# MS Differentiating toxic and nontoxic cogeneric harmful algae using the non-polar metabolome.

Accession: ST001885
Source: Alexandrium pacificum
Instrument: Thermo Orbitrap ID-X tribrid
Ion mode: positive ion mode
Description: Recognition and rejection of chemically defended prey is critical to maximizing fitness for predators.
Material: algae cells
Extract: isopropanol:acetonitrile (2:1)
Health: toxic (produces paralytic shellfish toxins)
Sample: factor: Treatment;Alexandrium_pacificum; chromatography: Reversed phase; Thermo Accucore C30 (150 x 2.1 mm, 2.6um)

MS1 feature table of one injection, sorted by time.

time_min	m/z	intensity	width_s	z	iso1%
9.32	936.896	2.2e6	4	1	54
9.32	458.420	9.4e5	168	-	-
9.33	806.796	1.6e6	5	1	56
9.33	1076.972	7.7e5	4	1	69
9.33	1020.917	7.3e5	3	1	66
9.33	876.875	7.3e5	4	1	67
9.33	938.854	7.3e5	4	1	57
9.33	890.890	6.5e5	4	1	56
9.34	794.681	3.6e6	4	1	64
9.34	1048.948	2.7e6	4	1	75
9.34	1148.979	2.6e6	10	1	85
9.34	962.854	1.6e6	3	1	50
9.34	706.650	1.0e6	3	1	45
9.34	1053.903	7.4e5	4	1	85
9.35	1395.266	1.4e6	3	1	94
9.35	974.911	1.2e6	4	1	69
9.35	909.788	1.0e6	4	1	59
9.35	988.927	9.9e5	4	1	74
9.37	1184.958	1.7e6	4	1	90
9.37	1127.919	1.1e6	14	1	87
9.37	1193.042	7.1e5	8	1	89
9.38	1185.016	7.2e5	5	1	76
9.40	1100.979	2.2e6	4	1	81
9.41	940.869	2.9e6	3	1	73
9.41	1072.948	2.4e6	4	1	80
9.41	1129.935	1.4e6	5	1	85
9.41	1174.995	1.2e6	12	1	79
9.41	1195.057	1.0e6	5	1	94
9.42	1177.010	4.4e6	9	1	80
9.42	1006.880	2.8e6	4	1	79
9.42	1098.964	2.2e6	7	1	77
9.42	1000.927	1.5e6	4	1	67
9.42	906.885	1.1e6	4	1	72
9.42	1050.943	1.1e6	4	1	85
9.42	935.804	1.1e6	4	1	55
9.42	985.820	9.4e5	4	1	71
9.42	1203.026	8.6e5	4	1	87
9.42	841.762	8.6e5	4	1	60
9.42	1209.073	8.3e5	6	1	91
9.42	1064.959	7.6e5	4	1	87
9.42	1181.966	7.1e5	4	1	91
9.43	954.849	4.0e6	4	1	63
9.43	1014.943	1.2e6	4	1	67
9.43	960.932	8.2e5	4	1	92
9.43	920.901	7.9e5	4	1	79
9.43	974.948	6.5e5	4	1	69
9.44	880.870	1.7e6	3	1	52
9.44	894.885	1.4e6	3	1	58
9.44	815.747	1.2e6	4	1	49
9.44	948.932	8.0e5	4	1	86
9.44	537.524	7.1e5	3	-	-
9.45	934.916	1.2e6	4	1	77
9.45	1303.057	7.0e5	6	1	88
9.45	750.559	6.8e5	17	1	41
9.45	764.575	6.4e5	13	1	50
9.46	1155.950	1.2e6	4	1	70
9.46	1221.073	9.0e5	5	1	84
9.47	1235.089	7.3e5	4	1	87
9.48	1126.994	1.7e6	6	-	-
9.48	1050.963	8.4e5	2	1	79
9.49	1026.943	6.5e5	4	1	73
9.51	990.942	4.3e6	3	1	68
9.51	1076.979	4.1e6	4	1	77
9.51	806.796	3.5e6	3	1	62
9.51	1102.995	3.2e6	4	1	73
9.51	911.804	3.0e6	3	1	58
9.51	1048.948	1.3e6	3	1	86
9.51	1022.932	1.2e6	4	1	55
9.51	1147.057	6.6e5	4	1	74
9.51	950.911	2.1e6	4	1	66
9.51	964.927	1.4e6	3	1	60
9.51	1074.964	1.0e6	4	-	-
9.51	885.789	6.8e5	4	1	48
9.53	1319.234	3.5e6	3	1	100
9.53	982.880	3.2e6	4	1	73
9.53	1359.266	1.2e6	3	1	97
9.53	1421.282	8.2e5	3	1	86
9.54	770.681	2.9e6	3	1	55
9.54	1129.011	2.0e6	4	1	81
9.54	1179.025	1.9e6	3	1	81
9.54	279.159	1.3e6	145	1	21
9.54	1307.235	9.8e5	3	1	90
9.54	668.634	7.7e5	3	1	49
9.55	836.728	3.5e6	3	1	66
9.55	1100.979	3.3e6	3	1	73
9.55	1293.219	2.7e6	3	1	102
9.55	369.352	1.3e6	4	1	33
9.55	1333.250	8.6e5	3	1	99
9.56	371.316	1.8e6	28	1	24
9.57	1267.203	1.6e6	3	1	97
9.57	985.899	9.5e5	2	1	31
9.58	984.896	1.2e6	4	1	50
9.58	338.342	9.0e5	122	1	27
9.59	1028.958	2.6e6	4	1	67
9.59	1078.974	2.5e6	3	1	91
9.59	1092.989	2.0e6	3	1	68
9.59	1042.974	1.8e6	3	1	70
9.59	1013.851	1.5e6	4	1	78
9.59	963.835	1.3e6	4	1	54
9.61	838.822	4.4e6	3	1	60
